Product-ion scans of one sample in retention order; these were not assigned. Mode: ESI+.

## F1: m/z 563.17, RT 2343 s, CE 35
198.1063/20|252.0499/10|297.3283/8|346.9796/6|356.2556/6|360.4224/22|374.1243/6|375.1804/33|377.2390/16|383.3447/35|392.1909/7|401.0229/45|478.7361/23|479.5673/6|482.3373/6|502.3274/8|503.2784/6|509.1012/7|516.4259/9|517.2932/7|520.4858/7|527.1102/20|532.4941/14|536.3405/24|544.3896/48|545.3915/100|550.4164/6|554.4254/26

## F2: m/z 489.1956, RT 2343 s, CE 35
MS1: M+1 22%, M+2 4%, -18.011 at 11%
156.0190/7|183.1245/11|184.0705/7|200.8389/7|202.0406/4|236.1762/9|253.8312/4|291.0039/14|292.0104/31|309.1466/32|310.3051/40|327.0679/32|328.1774/63|336.7363/5|345.3543/18|346.1942/26|401.3428/4|406.2039/4|411.8918/6|417.8883/8|420.1133/4|435.0723/4|436.3004/14|454.2617/48|460.3450/4|470.3785/6|472.1985/100|481.8557/7

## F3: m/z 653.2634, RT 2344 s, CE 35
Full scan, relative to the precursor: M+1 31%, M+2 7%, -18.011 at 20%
220.1399/5|392.1596/6|419.3799/9|430.4523/6|441.4806/7|453.0875/10|455.2900/8|465.2116/9|473.1205/25|484.4142/11|491.2767/19|493.1741/6|527.4066/12|529.2059/9|558.2958/6|573.1629/5|574.1849/6|580.1885/5|591.4746/9|592.7054/6|594.5154/10|599.2542/14|604.7609/6|617.2586/28|634.1772/6|635.2916/100|640.9555/8|644.1003/7

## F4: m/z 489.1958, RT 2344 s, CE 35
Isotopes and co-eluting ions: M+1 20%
164.8615/3|254.2800/3|265.2054/4|293.1117/14|309.0216/2|310.1810/4|311.1860/29|329.2031/50|345.6914/3|347.0746/20|355.7788/2|357.1921/2|376.3000/3|383.4213/4|388.7499/2|409.3667/2|429.1414/3|432.8423/3|437.2483/8|437.9838/4|445.4544/2|455.1527/37|473.1886/100|479.3254/17

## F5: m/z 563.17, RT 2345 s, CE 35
198.1416/12|274.1459/5|360.4120/5|366.1152/5|379.4145/10|382.0240/6|383.9237/7|385.1022/3|394.2600/6|397.3717/5|401.3050/6|403.3790/6|418.4752/5|431.3040/10|449.3994/5|458.2375/3|465.5488/8|472.9464/11|478.0322/3|479.1240/8|501.8683/5|526.6402/4|527.3004/8|533.5541/4|544.3619/47|545.2997/100|553.7449/8|554.3465/5

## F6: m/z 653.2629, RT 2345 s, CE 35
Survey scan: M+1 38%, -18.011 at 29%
258.1768/6|265.2772/14|271.2442/7|283.1354/18|311.2895/6|347.0153/18|352.3594/8|379.9633/14|388.1726/8|437.1954/7|455.0863/6|471.8259/9|486.3286/7|491.1716/41|493.3445/11|537.5441/16|578.7707/9|593.4210/15|599.0733/12|607.2166/11|612.3005/29|617.0969/18|618.3353/14|621.0919/16|626.0154/14|634.3397/20|635.3723/100|635.9793/23

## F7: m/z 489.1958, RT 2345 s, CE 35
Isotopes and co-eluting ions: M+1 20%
166.1342/4|183.8288/15|199.8988/4|201.9984/7|214.8907/3|217.0649/4|217.9832/4|262.0543/3|290.7254/14|292.1100/20|294.2893/3|309.0257/25|310.1564/41|327.2438/14|328.0509/16|329.0214/5|344.9582/11|346.1644/31|351.9400/4|386.3536/3|389.0429/3|420.3550/4|436.1211/15|453.9269/37|467.4553/4|468.7822/5|471.3643/17|472.2228/100

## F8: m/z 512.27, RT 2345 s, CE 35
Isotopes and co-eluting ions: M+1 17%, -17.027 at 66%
198.2104/4|334.1268/4|337.1810/19|356.3896/8|365.3298/18|367.1283/9|368.4155/8|386.3189/11|452.3913/6|468.3077/14|476.1987/4|479.9353/17|494.4128/100|495.2379/22|500.9090/35|504.0412/11

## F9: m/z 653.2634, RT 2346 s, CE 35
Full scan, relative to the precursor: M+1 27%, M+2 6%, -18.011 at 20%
221.9895/26|364.3799/21|389.0071/17|455.0792/33|473.5007/17|491.2333/36|546.4399/15|557.5251/80|562.3696/41|581.0539/70|617.6409/45|635.4348/100

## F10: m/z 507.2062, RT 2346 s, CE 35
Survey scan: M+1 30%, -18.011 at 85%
214.9001/2|263.1270/2|279.2571/3|311.2551/3|316.0714/3|329.1520/8|347.0837/28|364.7412/3|376.8723/12|389.3192/2|411.1223/4|416.7009/4|418.8699/5|420.2495/3|424.5177/12|425.4647/24|428.2078/8|431.6764/2|446.4943/5|472.3157/5|473.3171/18|476.8747/2|490.2836/46|491.2097/100|492.5750/5

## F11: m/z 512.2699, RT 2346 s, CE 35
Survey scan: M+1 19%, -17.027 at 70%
179.9945/5|216.9836/4|287.0569/4|304.2678/5|315.9337/4|324.2960/4|332.3311/10|350.2881/13|361.3985/5|365.1867/10|367.4386/6|408.3428/5|423.2009/12|431.1678/5|449.9747/11|452.4217/11|464.1794/4|465.0411/9|468.6977/5|469.3993/4|476.2142/6|480.0705/15|483.2940/11|491.1409/11|494.1672/100|495.1961/5|502.5990/8|503.4216/10

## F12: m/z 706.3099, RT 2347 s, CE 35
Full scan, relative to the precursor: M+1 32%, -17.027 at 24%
253.1417/14|281.3459/7|491.0972/25|509.0721/17|526.3369/21|535.5891/9|536.6835/6|541.2514/8|544.0391/44|544.8456/7|576.2089/11|579.4539/8|590.7030/7|616.7603/15|634.2501/6|635.2582/35|645.8438/14|652.1052/20|652.9240/58|662.0369/8|670.3575/41|671.0040/15|672.5403/8|679.0685/17|687.5527/100|688.3772/81|689.4748/12|691.4406/16

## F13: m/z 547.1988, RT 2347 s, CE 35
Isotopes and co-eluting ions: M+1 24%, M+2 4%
295.1887/3|369.3337/7|385.2780/39|386.2893/73|387.3235/38|398.3508/4|427.2705/5|428.3441/11|429.3076/4|440.1044/2|453.5144/2|457.2939/25|458.2497/29|459.3224/18|487.3477/13|488.4092/30|489.3729/18|499.1432/3|512.4658/5|529.3154/38|530.2679/100|531.4178/39

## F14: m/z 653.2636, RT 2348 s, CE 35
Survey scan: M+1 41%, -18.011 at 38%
222.2107/24|228.9099/23|297.1646/18|328.9729/11|412.0880/20|437.5092/9|454.9448/30|473.0441/48|474.0138/7|491.3289/30|520.7168/24|569.0038/9|581.0375/17|593.7811/17|594.4213/8|617.1072/62|632.7130/18|635.3350/100|636.6487/19

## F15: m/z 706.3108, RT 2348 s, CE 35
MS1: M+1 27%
188.0214/9|342.3573/13|390.3749/5|413.3547/4|426.3301/9|463.0628/9|472.7217/5|473.9962/8|487.0500/12|489.4395/8|490.9496/14|506.3625/6|517.6209/5|526.3465/6|539.4963/9|544.0193/7|544.7214/5|577.1226/13|616.7011/21|619.0988/6|633.0280/9|652.5799/60|653.2124/46|660.7869/8|662.5328/5|670.2156/8|671.0898/6|688.3916/100

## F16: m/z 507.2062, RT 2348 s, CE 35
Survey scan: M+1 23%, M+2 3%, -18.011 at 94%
184.7786/2|290.2338/2|311.3115/7|335.1089/4|347.2107/18|364.3900/5|377.3322/2|390.4725/3|393.7294/15|414.9395/5|424.2661/3|425.1830/14|445.1235/3|455.3330/5|456.3168/4|461.1075/5|464.5278/3|473.4351/12|485.8298/3|489.9509/4|491.1264/100|491.7993/8|497.1142/2|498.8454/2

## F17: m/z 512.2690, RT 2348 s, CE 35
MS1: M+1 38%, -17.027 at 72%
191.0244/12|222.0700/13|254.0002/17|293.2267/7|324.4047/16|342.1069/11|365.4287/9|391.1830/17|412.3953/25|422.0504/27|423.5030/15|429.3758/13|431.1240/41|451.9985/7|457.2484/13|458.2208/25|466.2186/7|468.5398/15|470.1860/7|475.8666/7|476.5812/55|477.2889/12|492.9667/6|494.3445/100|495.1393/18|502.5910/11|503.4442/25|504.2952/6

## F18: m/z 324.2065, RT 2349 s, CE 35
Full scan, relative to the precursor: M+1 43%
212.0886/3|268.2142/100|306.2354/2

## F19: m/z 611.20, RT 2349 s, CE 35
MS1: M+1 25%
276.2069/36|344.8615/59|365.3541/25|368.2075/11|406.2079/32|413.3790/20|430.1922/13|431.3638/26|444.3189/17|446.7954/12|448.1358/15|448.8972/45|464.9991/30|467.2548/13|485.4016/13|489.3087/27|527.2211/23|535.7448/14|538.9060/16|546.3220/45|549.0798/27|556.4473/28|573.6810/44|574.3922/33|575.3979/18|592.3096/91|593.4030/100|601.4113/69

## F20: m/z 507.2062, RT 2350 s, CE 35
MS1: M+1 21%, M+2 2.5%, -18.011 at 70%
191.9250/3|289.0422/4|292.9948/6|309.2543/2|311.0154/10|326.2440/4|329.2523/11|347.1575/21|350.2358/3|389.1010/8|394.7193/5|418.1374/3|424.2703/11|425.3051/27|437.4645/6|447.3165/10|448.0399/4|449.1429/6|455.5440/8|461.7970/8|463.1295/5|473.2000/27|489.4395/6|490.5615/42|491.3483/100|492.3777/3|499.6882/15|500.3738/6

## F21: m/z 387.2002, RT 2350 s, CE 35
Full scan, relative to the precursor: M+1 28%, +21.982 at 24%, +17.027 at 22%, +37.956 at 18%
191.0282/7|195.1468/5|196.2010/8|202.9916/5|207.2043/32|209.1516/6|225.0569/36|250.1377/5|268.1849/7|281.1930/5|282.2790/5|286.1410/7|297.0513/34|298.3290/4|303.2980/8|323.1619/7|325.1255/16|326.2182/4|327.1064/24|338.8782/5|350.2220/5|351.1103/21|360.3541/4|367.0423/5|369.2852/100|370.0950/8|377.7243/22|378.3773/8

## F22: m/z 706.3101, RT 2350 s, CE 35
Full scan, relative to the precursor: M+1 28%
298.2245/20|311.0782/15|421.3408/24|429.2043/19|454.3482/22|455.0763/35|489.3723/32|491.2269/41|507.3769/14|526.2430/17|544.2897/22|552.1678/15|573.6291/14|581.9285/25|599.2313/29|615.4649/18|616.9310/27|619.0685/18|626.7176/25|650.8080/22|652.9515/100|668.7959/14|670.2143/49|671.1398/39|688.0406/58|688.7361/76|690.2921/15|697.4508/35

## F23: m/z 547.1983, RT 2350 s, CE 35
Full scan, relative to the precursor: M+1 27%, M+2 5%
222.8580/18|263.1524/3|326.0407/6|368.1068/4|369.3452/5|385.3045/100|386.3248/74|387.0959/27|387.7296/5|409.6924/6|427.1205/6|428.2993/12|429.4243/4|440.2161/6|457.2063/52|458.1787/36|459.3394/40|465.4025/9|469.0311/12|477.5666/10|487.3803/28|488.4124/33|489.2554/11|499.4948/8|527.9168/11|529.4414/84|530.2655/78|531.3640/31

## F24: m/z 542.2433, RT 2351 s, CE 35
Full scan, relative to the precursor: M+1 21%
296.2538/2|314.2125/8|330.9688/2|378.3027/3|380.7501/5|381.4161/4|390.2731/2|398.8053/4|399.4057/28|409.2542/16|410.2332/5|426.4816/4|427.2770/60|429.3134/4|435.5281/4|443.3779/3|453.2059/2|470.9653/12|489.0313/100|498.3818/3|506.3720/16|507.0952/94|524.2571/28|525.2997/2

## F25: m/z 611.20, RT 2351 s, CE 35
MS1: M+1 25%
287.1129/9|292.2794/30|303.0538/21|323.1624/15|368.9457/23|401.4694/11|413.2036/11|416.2162/9|431.1846/16|435.3046/9|447.0219/49|447.9114/10|449.0474/74|465.0492/53|473.2505/16|490.9279/21|496.3508/25|529.8495/13|557.6850/21|566.8328/15|574.3143/24|575.4138/28|578.4896/11|582.8640/35|592.6013/58|593.2546/100|601.7004/22|602.4977/23

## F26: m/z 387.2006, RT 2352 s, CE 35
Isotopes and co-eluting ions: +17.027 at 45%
152.9751/7|189.2448/9|205.0274/12|206.9769/51|224.9087/61|242.9122/7|260.3135/6|269.1919/14|276.2358/7|282.2144/5|282.8853/6|286.2255/5|291.1714/7|294.9840/7|297.1401/12|310.0649/8|315.2989/11|326.3400/7|327.1347/22|333.3044/5|338.2520/18|351.3270/6|352.2092/7|356.1958/34|367.0258/17|369.2926/100|370.1897/25|377.6646/30

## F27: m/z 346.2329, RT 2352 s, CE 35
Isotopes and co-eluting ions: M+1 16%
142.1367/3|187.1287/12|215.0651/100|233.1446/5|310.1111/5|311.0729/9|328.2253/39

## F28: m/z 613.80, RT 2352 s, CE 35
337.0024/9|351.3194/10|379.3514/6|382.2443/7|393.2499/6|421.1689/11|432.3964/6|433.2419/10|434.0692/17|451.3419/11|464.3626/9|481.1462/6|487.0322/11|498.3834/8|503.4130/7|523.4216/14|550.3709/9|554.5166/9|559.4520/17|568.3869/7|569.3206/15|577.2414/11|578.5439/16|581.3913/7|595.3232/100|596.3363/59|599.5523/13|604.5247/7

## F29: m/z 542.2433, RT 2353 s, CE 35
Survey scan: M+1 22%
169.2074/2|309.1451/4|314.3032/5|345.0352/3|362.9742/3|399.4420/10|409.1970/5|427.2228/32|435.2535/3|452.9014/4|471.1498/15|488.5671/16|489.1943/66|497.4695/2|505.6793/3|507.0005/100|524.1466/16|524.8767/5

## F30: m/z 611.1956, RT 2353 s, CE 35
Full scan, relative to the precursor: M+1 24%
247.1998/16|275.2492/15|303.1391/39|369.1559/15|384.0574/24|411.2355/12|416.8606/12|419.2966/15|431.2155/30|447.0623/54|449.2161/100|464.9795/71|482.4349/19|483.9621/29|485.0002/14|485.6877/15|489.3492/49|522.0043/15|544.9821/37|548.3718/11|557.4095/28|569.2593/14|574.9542/70|580.8791/17|584.4765/13|592.7999/90|593.5114/60|601.3887/15

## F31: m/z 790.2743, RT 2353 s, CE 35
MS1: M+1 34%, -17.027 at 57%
412.1243/13|447.1499/24|465.2980/11|526.9246/16|610.4479/30|611.2740/42|637.4357/38|643.1002/23|706.8799/51|735.5845/69|736.4442/36|742.2495/7|753.8687/22|771.0709/61|772.0850/100|778.3857/57

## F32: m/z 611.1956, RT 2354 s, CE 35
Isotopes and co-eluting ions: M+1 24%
276.0522/11|299.3163/10|333.9069/17|359.9518/22|364.1601/11|389.3049/14|412.2093/22|447.2623/13|448.1904/19|450.0012/91|466.3889/11|471.9211/14|486.0099/14|488.2350/17|497.3021/12|511.1495/10|530.5209/19|557.1446/28|558.4218/33|567.6556/18|568.3115/14|576.1879/60|581.9482/15|584.2392/41|593.3751/100|594.3820/81|600.2335/29|602.8901/10

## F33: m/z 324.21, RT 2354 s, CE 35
212.2105/5|268.1307/100|306.3722/4

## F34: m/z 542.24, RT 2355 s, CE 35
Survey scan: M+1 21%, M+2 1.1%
314.3235/5|344.9580/6|381.2780/4|399.3922/6|409.1720/4|427.1946/23|453.1711/16|453.9728/4|471.0696/10|489.0175/91|493.0795/3|506.3071/17|507.0751/100|523.5457/7|524.3061/16

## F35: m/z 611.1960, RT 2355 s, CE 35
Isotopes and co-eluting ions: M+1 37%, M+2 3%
192.0077/9|262.9304/8|276.0938/14|286.2997/7|361.3254/7|378.9401/11|412.8822/21|413.8845/13|431.0046/8|446.2653/17|447.2394/10|448.1530/15|449.1138/14|450.2837/35|464.9877/10|466.1475/15|468.5091/7|491.3281/11|511.0142/11|522.4615/22|525.1033/10|526.4346/14|557.8870/12|563.8030/13|568.3159/34|593.2889/50|594.2805/100|602.9565/7

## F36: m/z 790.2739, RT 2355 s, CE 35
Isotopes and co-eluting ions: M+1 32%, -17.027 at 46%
404.3043/7|418.4137/13|461.3533/8|483.5853/11|538.4819/17|548.3506/8|589.9968/23|591.5622/11|628.2886/8|700.0923/30|709.0678/10|730.3293/8|732.7016/10|735.6278/23|736.2397/26|745.9876/16|746.6520/19|748.4715/31|753.4666/18|754.5568/12|761.9386/32|763.4230/13|771.9017/100|772.6205/51|773.5976/9|775.7346/73|776.6319/43|778.0347/12

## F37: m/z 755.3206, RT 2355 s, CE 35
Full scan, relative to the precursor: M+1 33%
231.0610/100|362.9445/11|491.9261/15|503.1443/2|511.3846/6|518.6805/15|520.2728/14|548.4785/4|630.9979/9|642.6196/3|671.4155/2|701.4062/19|723.4283/4|728.9308/7|736.8412/35|737.4459/10|743.3461/23

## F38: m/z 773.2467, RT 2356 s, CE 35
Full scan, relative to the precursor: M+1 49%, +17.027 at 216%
598.2174/100|754.8773/76

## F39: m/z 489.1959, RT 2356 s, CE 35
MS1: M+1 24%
165.0809/8|182.8553/20|201.0838/10|207.1666/2|226.9787/4|235.0717/3|245.1017/7|263.0068/4|291.0793/40|309.0752/82|327.1707/100|339.0897/2|344.4084/6|345.2241/56|369.2313/7|394.8138/2|404.9225/2|417.0854/10|435.1761/33|453.1701/72|470.7360/26|471.3655/83|480.0553/2

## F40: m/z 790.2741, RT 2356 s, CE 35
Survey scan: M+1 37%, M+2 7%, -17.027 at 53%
460.4562/14|476.4470/7|544.3755/12|559.6967/11|572.5546/7|574.7706/13|600.2516/18|602.4548/40|610.7133/43|627.5358/29|641.4995/25|644.1242/11|656.1840/12|681.8823/8|718.5799/13|726.8971/21|729.9380/41|735.9072/32|736.6255/30|741.4711/10|753.2397/36|754.6595/37|758.7933/42|767.5175/12|771.4588/70|772.6115/97|776.4163/100|780.8736/12

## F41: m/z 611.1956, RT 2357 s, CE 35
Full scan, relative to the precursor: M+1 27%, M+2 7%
219.1300/6|276.2554/11|303.2267/21|304.2990/9|379.2496/13|405.1931/13|424.4351/2|432.1715/22|447.9802/26|449.5489/31|450.2141/66|465.0019/19|479.3795/22|489.5901/9|490.3408/15|491.7294/29|525.4510/11|533.2746/11|550.1833/8|552.0676/10|575.3110/16|576.4341/14|593.0443/13|594.0347/100|594.6902/12

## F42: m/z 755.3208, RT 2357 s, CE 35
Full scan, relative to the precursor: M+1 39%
231.1091/100|309.2095/8|397.0569/15|429.7708/8|489.1720/15|492.3817/3|494.0641/14|521.4498/10|530.9061/9|575.2900/4|591.2433/3|592.1232/3|617.4067/2|624.8799/6|631.2111/7|639.3111/9|642.3685/10|697.7925/12|701.2318/35|719.4344/6|732.9777/3|737.1036/25|743.5198/7|746.5489/13

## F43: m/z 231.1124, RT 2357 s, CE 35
130.0357/2|144.0623/4|158.0576/43|187.1138/10|188.1188/24|214.0620/100

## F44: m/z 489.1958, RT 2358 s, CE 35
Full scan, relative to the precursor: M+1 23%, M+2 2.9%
165.0355/6|182.9630/11|200.9931/5|235.1768/2|245.1924/4|263.0996/5|273.1322/3|278.8018/3|291.0651/36|309.1915/74|327.2087/75|345.1234/48|369.1491/4|398.8650/2|417.0081/6|423.2911/2|435.1253/21|453.1714/66|471.1430/100

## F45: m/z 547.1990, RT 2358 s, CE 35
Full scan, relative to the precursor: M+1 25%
295.2455/2|325.2264/6|367.3113/6|385.1928/97|386.3425/7|409.3599/3|427.3145/12|428.2087/2|457.2311/44|458.1188/5|469.3121/4|487.3000/64|488.2193/13|511.4374/3|517.2094/3|529.3083/100|530.3636/8

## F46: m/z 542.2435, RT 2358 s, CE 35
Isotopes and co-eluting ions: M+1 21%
198.0792/6|235.2369/6|332.2138/4|333.1010/4|344.6858/4|382.3989/10|383.1378/6|400.9311/5|424.5067/6|428.2843/7|442.8848/20|454.4142/6|455.3300/14|473.2293/24|491.1476/100|492.8940/4|501.0522/7|501.8044/8|508.3859/85|509.0971/93|510.8333/4|514.4418/6|515.3784/4|525.8515/18|526.5677/43|527.3543/13|535.1078/9|535.8224/20

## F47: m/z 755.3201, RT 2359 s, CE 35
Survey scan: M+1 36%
214.1579/5|231.1400/100|233.2965/4|327.2104/5|453.0782/9|471.2350/8|489.1719/33|510.5198/2|539.1403/2|593.4150/6|595.6571/3|603.3547/3|629.4780/7|636.2571/3|647.4886/6|661.8329/11|671.8412/3|689.1458/4|691.6677/13|695.2861/3|701.9628/5|719.1759/12|729.3708/15|733.7228/17|736.4964/24|737.4164/37|746.6794/4

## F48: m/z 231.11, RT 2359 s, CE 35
143.9900/5|158.0174/42|185.1316/2|187.0803/10|188.1007/21|214.1293/100

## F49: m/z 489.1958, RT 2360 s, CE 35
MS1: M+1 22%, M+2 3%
146.9884/2|165.0540/4|183.0078/11|200.9865/10|209.0955/3|225.2080/4|230.9548/5|245.0691/9|263.2161/11|277.7310/2|290.9828/32|309.1409/86|327.1631/68|339.2229/3|345.0442/47|369.0215/4|373.2909/2|392.9697/2|417.1710/3|435.1883/13|452.6707/7|453.2749/60|471.1783/100

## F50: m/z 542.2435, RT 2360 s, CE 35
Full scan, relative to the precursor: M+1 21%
294.0582/3|310.7288/2|335.3355/2|347.1986/11|364.9839/6|383.2100/9|401.0764/3|420.3898/2|424.1454/3|428.2068/3|442.1599/2|454.5571/2|455.2241/4|460.9609/2|472.5504/4|482.3118/4|489.1134/2|491.0866/84|501.8672/5|508.9579/100|526.2957/29|527.1043/5|530.2557/2

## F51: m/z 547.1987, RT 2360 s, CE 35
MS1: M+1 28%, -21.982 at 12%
265.2488/2|295.0675/3|325.1204/6|367.2471/4|385.1791/100|386.2916/6|409.3702/3|427.3231/23|438.7798/3|457.2590/60|458.3297/4|469.1773/2|487.2751/69|488.2724/5|511.2671/4|529.2318/79|530.4492/7

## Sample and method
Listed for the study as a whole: food metagenome, blank sample
Instrument: LTQ-FT (Thermo Fisher Scientific)
This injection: food: Honey; organism: food metagenome
Dataset: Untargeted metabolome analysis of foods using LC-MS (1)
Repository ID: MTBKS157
